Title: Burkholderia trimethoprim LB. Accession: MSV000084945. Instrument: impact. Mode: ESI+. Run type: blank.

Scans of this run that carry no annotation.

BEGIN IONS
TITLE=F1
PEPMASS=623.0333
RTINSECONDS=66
623.030 999
540.007 791
393.974 396
477.990 375
475.993 305
413.979 270
558.017 240
289.945 222
331.956 220
END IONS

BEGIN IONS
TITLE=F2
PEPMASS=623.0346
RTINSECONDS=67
623.031 999
540.006 931
477.989 535
393.971 428
558.018 351
475.995 325
413.977 290
455.986 278
331.954 251
415.974 245
END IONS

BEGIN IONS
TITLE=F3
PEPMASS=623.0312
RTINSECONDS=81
623.030 999
540.006 931
477.990 508
393.971 462
475.996 312
558.017 307
455.987 272
331.955 272
413.974 252
END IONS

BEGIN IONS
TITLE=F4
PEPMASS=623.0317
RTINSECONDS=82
623.032 999
540.006 779
393.971 466
477.988 400
455.989 344
331.953 280
475.995 267
415.971 259
413.979 235
558.015 222
289.942 218
290.927 160
END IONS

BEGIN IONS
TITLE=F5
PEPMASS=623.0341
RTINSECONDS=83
623.031 999
540.008 888
477.990 647
393.971 412
413.977 389
455.987 351
475.995 331
331.953 271
351.959 197
END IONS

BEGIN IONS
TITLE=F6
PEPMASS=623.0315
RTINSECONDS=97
540.007 999
623.032 958
477.989 547
393.973 489
475.994 422
558.016 346
331.953 326
455.988 325
415.974 294
413.976 250
289.943 245
351.961 220
END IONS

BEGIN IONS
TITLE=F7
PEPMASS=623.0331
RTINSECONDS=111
623.031 999
540.006 828
393.972 439
477.989 414
558.017 366
475.996 361
331.952 299
413.978 261
455.988 215
END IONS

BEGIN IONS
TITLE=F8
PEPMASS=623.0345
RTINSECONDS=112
623.032 999
540.006 771
477.990 405
475.996 374
393.971 349
558.018 309
289.943 247
413.977 231
455.989 229
331.952 214
END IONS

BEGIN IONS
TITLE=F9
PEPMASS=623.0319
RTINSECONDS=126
623.030 999
540.008 692
393.971 518
477.988 347
455.988 297
475.994 270
269.936 209
289.943 208
415.971 197
END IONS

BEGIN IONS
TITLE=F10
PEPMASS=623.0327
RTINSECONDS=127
623.033 999
540.006 899
393.972 465
477.989 452
475.995 320
455.988 314
558.019 284
331.955 282
351.960 239
END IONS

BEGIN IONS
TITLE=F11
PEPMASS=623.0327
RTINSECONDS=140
623.033 999
540.006 888
477.990 385
393.971 368
455.986 304
558.017 262
289.943 228
END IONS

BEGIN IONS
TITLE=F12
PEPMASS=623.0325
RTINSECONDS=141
623.029 999
540.006 847
393.970 482
558.018 417
477.988 394
455.988 338
413.977 317
475.992 288
END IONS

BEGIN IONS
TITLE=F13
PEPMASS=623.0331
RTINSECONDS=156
540.004 999
623.031 989
477.990 484
393.968 402
455.990 297
331.954 291
413.976 266
475.992 266
558.015 237
END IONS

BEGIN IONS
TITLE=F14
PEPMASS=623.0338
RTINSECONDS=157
623.032 999
540.006 854
477.990 478
393.971 453
475.992 432
455.989 401
331.954 341
558.016 331
415.972 304
413.978 300
351.959 273
END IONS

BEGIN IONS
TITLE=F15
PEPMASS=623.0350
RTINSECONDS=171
623.032 999
540.008 807
477.988 461
393.969 431
331.955 413
558.017 362
475.991 320
END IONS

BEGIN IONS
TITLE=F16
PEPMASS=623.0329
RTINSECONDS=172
623.030 999
540.007 991
393.970 611
477.989 488
455.987 356
331.954 349
289.943 312
413.976 310
475.996 263
351.961 218
END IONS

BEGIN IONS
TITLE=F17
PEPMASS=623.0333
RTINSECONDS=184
623.033 999
540.008 684
393.971 442
477.989 413
558.017 288
455.986 270
331.955 202
END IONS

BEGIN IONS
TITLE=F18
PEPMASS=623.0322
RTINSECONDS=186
623.031 999
540.006 865
477.988 500
393.971 453
475.994 315
558.018 306
455.986 285
413.979 279
331.954 234
END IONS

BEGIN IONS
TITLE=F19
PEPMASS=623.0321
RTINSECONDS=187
623.031 999
540.007 755
393.971 489
477.989 360
331.954 333
475.993 327
413.981 264
455.988 264
415.973 212
289.943 211
351.961 207
125.991 160
END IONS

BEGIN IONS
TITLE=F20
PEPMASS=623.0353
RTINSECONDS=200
623.031 999
540.006 981
477.990 486
455.989 408
393.969 386
413.978 328
475.993 309
331.953 298
558.016 286
END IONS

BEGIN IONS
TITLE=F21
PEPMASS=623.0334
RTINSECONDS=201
623.031 999
540.005 977
477.988 532
393.970 458
475.996 329
413.978 295
331.956 277
455.989 276
END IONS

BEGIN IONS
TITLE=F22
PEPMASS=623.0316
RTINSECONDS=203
623.031 999
540.006 802
393.971 398
477.989 348
475.994 322
558.016 300
END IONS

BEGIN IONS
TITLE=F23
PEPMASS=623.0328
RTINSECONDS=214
623.031 999
540.007 775
475.997 416
477.992 406
393.972 356
331.953 337
558.017 289
413.977 261
END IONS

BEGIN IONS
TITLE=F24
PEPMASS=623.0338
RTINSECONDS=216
623.032 999
540.008 864
393.971 523
475.993 478
477.990 471
331.954 397
413.977 395
455.986 393
415.975 360
351.958 336
558.021 294
289.944 250
END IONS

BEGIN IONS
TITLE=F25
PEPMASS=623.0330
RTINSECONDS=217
540.007 999
623.032 767
477.988 457
393.970 446
413.979 397
475.993 383
331.954 366
558.020 330
455.987 328
289.944 238
END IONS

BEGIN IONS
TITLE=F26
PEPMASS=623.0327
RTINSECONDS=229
623.031 999
540.006 843
393.972 498
477.990 380
558.018 322
455.987 313
475.995 270
331.955 250
END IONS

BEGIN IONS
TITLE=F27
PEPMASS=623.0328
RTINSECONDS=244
623.032 999
540.008 644
477.991 398
393.969 354
558.018 294
475.997 285
415.971 260
455.986 229
331.955 213
END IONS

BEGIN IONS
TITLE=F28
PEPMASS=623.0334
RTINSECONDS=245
623.030 999
540.004 859
477.988 422
393.971 397
475.993 364
455.986 334
558.016 324
331.953 306
413.974 283
415.973 238
125.991 192
END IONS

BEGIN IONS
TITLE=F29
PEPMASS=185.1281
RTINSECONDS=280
158.002 999
END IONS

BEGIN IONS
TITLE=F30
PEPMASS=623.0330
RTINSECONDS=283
623.031 999
540.008 737
477.987 451
393.971 446
415.972 308
413.976 292
455.986 272
475.996 272
331.952 214
END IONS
